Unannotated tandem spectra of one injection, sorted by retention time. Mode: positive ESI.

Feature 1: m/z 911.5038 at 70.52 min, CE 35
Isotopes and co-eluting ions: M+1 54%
754.9965:999 528.7988:919 765.1796:852 892.9246:595 874.9196:222

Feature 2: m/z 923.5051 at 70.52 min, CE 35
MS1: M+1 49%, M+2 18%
726.2319:999 741.0731:739 568.0343:471

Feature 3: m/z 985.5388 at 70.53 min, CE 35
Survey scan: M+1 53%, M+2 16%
713.8138:999 921.7228:534 865.7013:333

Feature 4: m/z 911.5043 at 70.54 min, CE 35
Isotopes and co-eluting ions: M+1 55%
874.8234:999 832.9672:878 625.5560:619 586.9776:567 839.8141:495 892.8488:392 776.5861:358 774.4021:174

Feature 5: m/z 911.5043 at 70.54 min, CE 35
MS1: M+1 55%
868.6230:999 874.7444:694 554.2681:440 893.1241:313 454.0316:306 765.5592:298

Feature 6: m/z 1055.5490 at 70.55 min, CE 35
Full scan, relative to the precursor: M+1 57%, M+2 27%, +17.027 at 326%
351.7135:999

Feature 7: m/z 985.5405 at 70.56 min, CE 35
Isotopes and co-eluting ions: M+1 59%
914.4927:999

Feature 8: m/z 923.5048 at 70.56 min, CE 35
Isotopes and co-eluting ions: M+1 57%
757.6864:999 894.3942:969 906.1935:756 423.3638:468 871.3701:439

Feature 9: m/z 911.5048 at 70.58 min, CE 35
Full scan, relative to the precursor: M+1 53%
259.0866:999 520.5577:524 803.3686:339 892.8875:330 851.5950:241 874.8192:218 832.6782:210 893.6212:202 618.1100:179 337.1625:141

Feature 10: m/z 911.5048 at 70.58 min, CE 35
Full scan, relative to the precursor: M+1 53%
833.9944:999 815.5892:924 865.9828:314 894.6677:175 776.3642:160

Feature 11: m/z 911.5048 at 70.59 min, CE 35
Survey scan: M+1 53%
784.3073:999 607.9579:329 644.1619:322 841.2830:270

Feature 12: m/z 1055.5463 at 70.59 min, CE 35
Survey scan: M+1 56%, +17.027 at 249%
586.5965:999 940.5839:862 318.0327:660

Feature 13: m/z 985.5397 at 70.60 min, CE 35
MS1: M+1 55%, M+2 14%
451.0627:999 859.9059:463 749.2314:378 648.2216:255 730.1107:248 584.1824:181 976.2544:163

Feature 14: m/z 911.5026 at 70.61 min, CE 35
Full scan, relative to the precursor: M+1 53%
662.5588:999 783.7901:564 664.1132:476 795.1479:361 610.3608:208 863.2839:198 735.2764:118 436.8677:98

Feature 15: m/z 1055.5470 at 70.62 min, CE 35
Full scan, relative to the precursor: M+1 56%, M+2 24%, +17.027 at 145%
542.5685:999 1037.9999:456

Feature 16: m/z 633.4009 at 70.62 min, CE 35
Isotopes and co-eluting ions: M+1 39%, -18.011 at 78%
589.6324:999 615.2082:774 439.4299:635 431.9494:570 597.4089:550 312.8173:506 600.2490:484 554.0289:348 383.0961:337 601.3801:294 545.4139:248 391.2189:236 492.2681:221 230.2625:179

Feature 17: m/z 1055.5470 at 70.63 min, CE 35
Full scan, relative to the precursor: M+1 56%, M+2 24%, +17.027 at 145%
715.1529:999

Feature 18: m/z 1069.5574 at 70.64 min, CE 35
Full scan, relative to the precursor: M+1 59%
1037.8296:999

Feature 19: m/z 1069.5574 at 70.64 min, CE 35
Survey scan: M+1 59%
834.6383:999 319.1715:285 955.0714:199

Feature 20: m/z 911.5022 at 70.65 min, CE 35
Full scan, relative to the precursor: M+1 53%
765.0295:999 790.0010:638 429.8385:401 816.6911:369 881.9662:355 689.1524:261

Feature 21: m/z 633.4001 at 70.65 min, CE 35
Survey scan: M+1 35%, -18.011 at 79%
615.0043:999 551.5633:521 589.1639:339 616.4675:336 598.0048:329 183.8119:206 203.2341:202 475.8752:174 343.2027:166 554.6835:115 529.2993:80

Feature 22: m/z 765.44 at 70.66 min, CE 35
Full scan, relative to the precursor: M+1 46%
594.0721:999 626.3405:631 589.5110:581 495.7588:503 245.2727:454 553.3465:377 718.8238:242 705.3745:220 747.3438:201

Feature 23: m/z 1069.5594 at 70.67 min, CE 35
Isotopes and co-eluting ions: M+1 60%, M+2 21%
585.1317:999 311.6431:509

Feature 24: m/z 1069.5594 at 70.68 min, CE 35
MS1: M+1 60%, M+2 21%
923.1945:999 423.2876:518 725.2375:294 567.0366:242 743.3795:234 742.6138:125 992.6890:90 580.9962:88 581.6445:87 761.7945:74 509.1671:70 852.8484:67 907.0221:44 441.4571:40

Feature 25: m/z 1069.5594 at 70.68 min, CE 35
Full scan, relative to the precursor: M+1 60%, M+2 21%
912.4362:999 645.6720:389 956.7090:239 1000.7605:155

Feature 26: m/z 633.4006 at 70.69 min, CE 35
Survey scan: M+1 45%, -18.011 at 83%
475.4133:999 601.3077:768 615.4306:713 575.2546:610 559.8234:468 616.1790:332 492.3011:323 597.4997:284 356.9599:243 402.4660:215 560.4742:213 338.1686:203 584.5286:175 545.4634:174

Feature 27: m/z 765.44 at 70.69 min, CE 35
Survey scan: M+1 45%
651.3146:999 608.2238:576 736.3325:480 701.9124:463 390.9575:259 583.2355:257 525.1965:196 747.6976:180

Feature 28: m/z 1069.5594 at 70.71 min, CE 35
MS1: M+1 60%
398.9528:999 742.5011:988 329.2278:293

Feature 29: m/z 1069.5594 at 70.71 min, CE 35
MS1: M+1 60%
725.2267:999 802.4575:596 742.9259:347 581.4324:276 566.9697:274 549.3237:175 1052.7299:146

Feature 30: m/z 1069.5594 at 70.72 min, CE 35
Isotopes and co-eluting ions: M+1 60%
874.7137:999 1053.8241:840 513.4756:499 619.3792:253 681.8264:229

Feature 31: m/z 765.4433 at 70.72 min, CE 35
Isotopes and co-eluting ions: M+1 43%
721.4868:999 747.4881:663 386.6660:587 569.3088:366 326.1815:346

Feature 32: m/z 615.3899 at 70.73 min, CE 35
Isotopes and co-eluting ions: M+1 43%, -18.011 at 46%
583.3688:999 597.3774:328

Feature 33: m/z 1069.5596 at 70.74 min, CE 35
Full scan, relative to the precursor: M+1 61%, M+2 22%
1028.7384:999 874.8606:699 952.5465:691 912.6715:423 678.6813:248 724.8173:230 974.5730:128

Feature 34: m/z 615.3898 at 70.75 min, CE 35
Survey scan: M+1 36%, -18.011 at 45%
583.3018:999 597.3710:435 439.3425:72 421.4581:61 382.3029:45

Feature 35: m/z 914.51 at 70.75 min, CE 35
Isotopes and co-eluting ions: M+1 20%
898.4951:999 682.4167:940 753.3904:392

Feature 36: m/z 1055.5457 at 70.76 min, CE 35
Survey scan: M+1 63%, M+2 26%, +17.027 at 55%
578.4121:999 779.9451:698 324.5074:415 665.4204:216

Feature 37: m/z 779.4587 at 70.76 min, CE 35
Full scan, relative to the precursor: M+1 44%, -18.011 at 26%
581.7255:999 699.5374:895 505.0472:628 735.3640:384 743.6288:190

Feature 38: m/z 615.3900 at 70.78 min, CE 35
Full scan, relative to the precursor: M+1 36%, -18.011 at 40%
583.3266:999 597.2451:568 439.3921:65 421.6775:61 403.4859:52 579.3619:37 510.2462:36 492.0365:35 541.5778:32

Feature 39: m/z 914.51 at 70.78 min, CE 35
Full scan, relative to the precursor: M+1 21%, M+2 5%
656.0603:999 691.7964:745 563.9288:442 764.5834:177

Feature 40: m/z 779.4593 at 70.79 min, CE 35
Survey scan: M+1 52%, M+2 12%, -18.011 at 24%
423.3986:999 761.6903:442 405.4969:416

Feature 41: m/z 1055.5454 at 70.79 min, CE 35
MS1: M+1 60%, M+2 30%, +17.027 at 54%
373.2963:999 841.1053:628

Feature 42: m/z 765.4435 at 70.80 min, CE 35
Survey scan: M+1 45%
439.9602:999 693.9314:748 748.1236:517 730.7301:488 451.2521:461

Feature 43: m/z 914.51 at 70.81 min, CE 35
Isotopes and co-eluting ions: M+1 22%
867.7505:999 868.5953:858 841.4360:756 717.2143:713 877.5314:260 896.2061:195 376.7599:164 682.5052:148

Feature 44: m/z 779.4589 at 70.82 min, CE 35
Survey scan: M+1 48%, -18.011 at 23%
722.3680:999 597.3234:829 703.5460:799 581.6599:721 439.0278:573 410.4225:460 549.2310:420 455.4399:305

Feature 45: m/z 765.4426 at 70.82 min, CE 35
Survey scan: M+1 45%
748.4389:999 440.2309:655 369.7255:234

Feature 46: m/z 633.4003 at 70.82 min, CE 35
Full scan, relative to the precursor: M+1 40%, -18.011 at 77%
616.1142:999 476.5486:621 561.4332:330 493.4451:279 417.4610:231 617.3166:188 491.3359:179 299.2393:169 573.2704:167 554.4349:153 597.7503:150 588.1815:89 354.9875:84 586.4297:84

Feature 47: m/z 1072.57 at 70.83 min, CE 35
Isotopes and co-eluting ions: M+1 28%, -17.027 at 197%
953.8252:999 994.0006:666 876.4084:640 477.1434:629 993.2759:628 1066.2997:625 917.9379:541 799.6200:333

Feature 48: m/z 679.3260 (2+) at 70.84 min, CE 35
1049.3640:999 661.1217:358 605.8433:324 821.3487:282 615.6406:256 742.7778:251 967.4468:235 883.3562:230 275.2147:205 1305.5450:194 894.1089:192 1069.0728:190 226.9493:189 1209.5126:188

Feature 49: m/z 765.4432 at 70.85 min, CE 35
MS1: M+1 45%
748.8906:999 721.7066:596 693.6913:385 440.3889:373 575.5312:297 409.8657:114 623.5282:103 746.3330:92

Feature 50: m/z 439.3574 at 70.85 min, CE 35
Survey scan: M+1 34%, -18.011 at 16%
421.3633:999 381.4069:264 403.3618:89 219.2376:80 299.0678:66 259.2758:51 200.9389:42 409.3940:42 295.3341:41 204.8576:38 216.9763:38 174.9251:36 363.3922:35 327.1481:35

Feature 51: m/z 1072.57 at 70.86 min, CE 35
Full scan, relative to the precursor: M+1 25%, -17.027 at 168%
993.7716:999 761.0806:440 345.7933:402 1012.9714:291 917.8896:256 873.2081:199 1036.0767:94 792.7971:94

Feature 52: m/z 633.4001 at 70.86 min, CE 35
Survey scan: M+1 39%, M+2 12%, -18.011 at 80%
616.2477:999 475.4493:458 476.1229:326 598.2617:314 272.0751:216 534.6207:147 500.7990:124 591.2357:105 596.8558:103 602.4498:79 203.1812:75 493.5774:75 457.8237:66 566.9053:53

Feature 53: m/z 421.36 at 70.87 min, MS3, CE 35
403.4756:999 175.1083:759 351.2939:452 363.3883:449 393.4353:391 313.2891:390 203.0757:389 219.1401:308 283.1724:287 227.2322:250 279.3868:197 147.1256:188 177.2857:179 281.4911:173

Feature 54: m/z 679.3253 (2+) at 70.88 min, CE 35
873.3026:999 475.4352:839 516.0663:756 327.4182:487 1049.5657:472 653.2758:308 993.5910:301 907.4807:295 917.4487:275 665.4008:272 435.7513:244 661.8174:238 855.4356:236 1048.7511:208

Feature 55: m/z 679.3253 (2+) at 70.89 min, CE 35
606.0876:999 1049.1110:608 515.8242:433 873.0916:424 1069.2944:292 923.0188:198 1068.5746:188 607.0654:103 419.1322:100 510.1392:90 549.5119:89 288.8858:86 427.9538:85 725.5602:75

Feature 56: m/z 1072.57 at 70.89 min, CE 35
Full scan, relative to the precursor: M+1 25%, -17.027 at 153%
1053.4669:999 975.8380:480 925.6624:332 412.4525:229 805.2959:228 994.1270:219 922.7865:215 953.6661:202 870.7365:187 411.2998:173 786.2051:86

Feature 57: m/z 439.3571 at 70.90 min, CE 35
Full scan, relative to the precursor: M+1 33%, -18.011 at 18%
421.4173:999 381.4012:184 409.4689:73 215.1837:54 299.3228:49 271.2731:49 259.2259:41 245.1544:41 273.0670:37 177.0440:32 205.1831:31

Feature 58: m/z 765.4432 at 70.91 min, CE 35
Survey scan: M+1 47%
723.3613:999 605.2385:517 599.4755:445 748.5050:381 627.5261:336 705.5459:225 423.5187:191

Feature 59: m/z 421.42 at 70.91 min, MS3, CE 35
403.3860:999 363.2740:987 215.1914:882 307.2690:740 203.2245:600 213.0925:580 229.1506:552 393.1581:480 313.2601:471 281.2850:436 161.4125:386 199.1638:290 323.4369:285 201.1665:273

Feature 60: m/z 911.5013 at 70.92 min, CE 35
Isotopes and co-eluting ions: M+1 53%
581.9811:999 760.3666:960 893.1426:925 614.6507:768 651.6780:737 437.4044:661 725.0443:549 439.5386:266 537.2856:255 815.8492:237 896.9381:220

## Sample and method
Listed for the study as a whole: food metagenome, blank sample
MS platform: LTQ-FT (Thermo Fisher Scientific)
Sample: food: Tofu; organism: food metagenome
Dataset: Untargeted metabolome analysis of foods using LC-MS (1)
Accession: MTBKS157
